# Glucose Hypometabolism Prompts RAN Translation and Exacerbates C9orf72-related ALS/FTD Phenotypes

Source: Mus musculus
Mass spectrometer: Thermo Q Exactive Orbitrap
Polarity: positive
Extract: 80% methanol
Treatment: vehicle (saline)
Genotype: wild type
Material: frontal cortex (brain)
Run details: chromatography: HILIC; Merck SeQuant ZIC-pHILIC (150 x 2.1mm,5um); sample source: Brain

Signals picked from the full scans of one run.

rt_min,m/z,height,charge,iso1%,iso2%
0.28,163.127,3.5e4,-,-,-
0.53,163.139,3.0e4,-,-,-
0.67,163.139,3.0e4,-,-,-
1.10,170.128,4.0e4,-,-,-
1.15,163.140,2.7e4,-,-,-
1.40,265.176,4.3e4,-,-,-
1.63,100.112,2.0e5,1,6,-
1.74,165.050,3.6e4,-,-,-
1.77,222.054,7.5e4,-,-,-
1.79,104.107,1.3e5,-,-,-
1.85,181.028,1.5e5,-,-,-
1.90,547.676,2.0e5,-,-,-
1.90,93.556,1.7e5,-,-,-
1.90,98.392,1.6e5,-,-,-
1.90,679.915,1.6e5,-,-,-
1.92,594.874,4.4e5,-,-,-
1.92,743.797,4.2e5,-,-,-
1.92,551.601,4.1e5,-,-,-
1.92,657.399,2.9e5,-,-,-
1.92,583.686,2.9e5,-,-,-
1.92,376.258,2.6e5,-,-,-
1.92,701.427,2.6e5,-,-,-
1.92,613.375,2.5e5,-,-,-
1.92,576.353,2.5e5,3,157,-
1.92,71.190,2.1e5,-,-,-
1.92,74.453,1.7e5,-,-,-
1.94,495.320,5.4e5,-,-,-
1.94,572.862,5.3e5,-,-,-
1.94,605.707,4.7e5,-,-,-
1.94,522.958,4.6e5,-,-,-
1.94,537.632,4.3e5,-,-,-
1.94,569.348,3.9e5,-,-,-
1.94,72.785,3.8e5,-,-,-
1.94,584.118,3.6e5,-,-,-
1.94,86.162,3.6e5,-,-,-
1.94,71.229,3.4e5,-,-,-
1.94,482.302,3.2e5,-,-,-
1.94,519.083,3.2e5,-,-,-
1.94,88.608,3.2e5,-,-,-
1.94,88.663,2.2e5,-,-,-
1.94,98.393,2.0e5,-,-,-
1.94,743.128,1.9e5,-,-,-
1.94,554.001,1.8e5,-,-,-
1.94,72.784,1.7e5,-,-,-
1.94,93.612,1.6e5,-,-,-
1.94,72.821,1.6e5,-,-,-
1.94,81.382,1.5e5,-,-,-
1.94,537.336,1.4e5,-,-,-
1.94,83.828,1.4e5,-,-,-
1.94,74.415,1.3e5,-,-,-
1.94,71.266,1.2e5,-,-,-
1.96,583.869,5.8e5,-,-,-
1.96,532.666,5.3e5,3,51,-
1.96,562.016,5.2e5,-,-,-
1.96,91.111,4.4e5,-,-,-
1.96,591.366,4.2e5,-,-,-
1.96,72.822,4.0e5,-,-,-
1.96,93.501,3.9e5,-,-,-
1.96,83.829,3.2e5,-,-,-
1.96,95.947,3.1e5,-,-,-
1.96,81.326,2.7e5,-,-,-
1.96,71.153,2.5e5,-,-,-
1.96,509.977,2.0e5,-,-,-
1.96,88.720,1.7e5,-,-,-
1.96,95.945,1.6e5,-,-,-
1.96,72.859,1.4e5,-,-,-
1.96,100.838,1.4e5,-,-,-
1.96,96.001,1.3e5,-,-,-
1.96,96.058,1.2e5,-,-,-
1.98,502.319,2.4e5,-,-,-
1.98,100.894,1.5e5,-,-,-
1.98,98.448,1.4e5,-,-,-
2.00,467.620,4.9e5,-,-,-
2.00,562.608,4.4e5,-,-,-
2.00,525.323,3.5e5,-,-,-
2.00,539.326,3.3e5,-,-,-
2.00,83.772,2.8e5,-,-,-
2.00,93.499,1.9e5,-,-,-
2.00,91.166,1.6e5,-,-,-
2.00,138.085,1.3e5,-,-,-
2.00,127.079,1.2e5,-,-,-
2.00,130.748,1.1e5,-,-,-
2.02,88.665,5.9e5,-,-,-
2.02,865.539,5.7e5,-,-,-
2.02,91.055,5.5e5,-,-,-
2.02,71.599,4.3e5,-,-,-
2.02,529.839,4.2e5,-,-,-
2.02,488.641,4.2e5,-,-,-
2.02,76.491,4.2e5,-,-,-
2.02,473.966,3.8e5,3,43,-
2.02,96.002,3.4e5,-,-,-
2.02,86.275,2.7e5,-,-,-
2.04,91.111,4.4e5,-,-,-
2.04,78.937,4.1e5,-,-,-
2.04,74.045,4.0e5,-,-,-
2.04,81.383,3.8e5,-,-,-
2.04,576.022,2.7e5,-,-,-
2.04,689.907,1.5e5,-,-,-
2.04,465.950,1.4e5,-,-,-
2.04,86.273,1.2e5,-,-,-
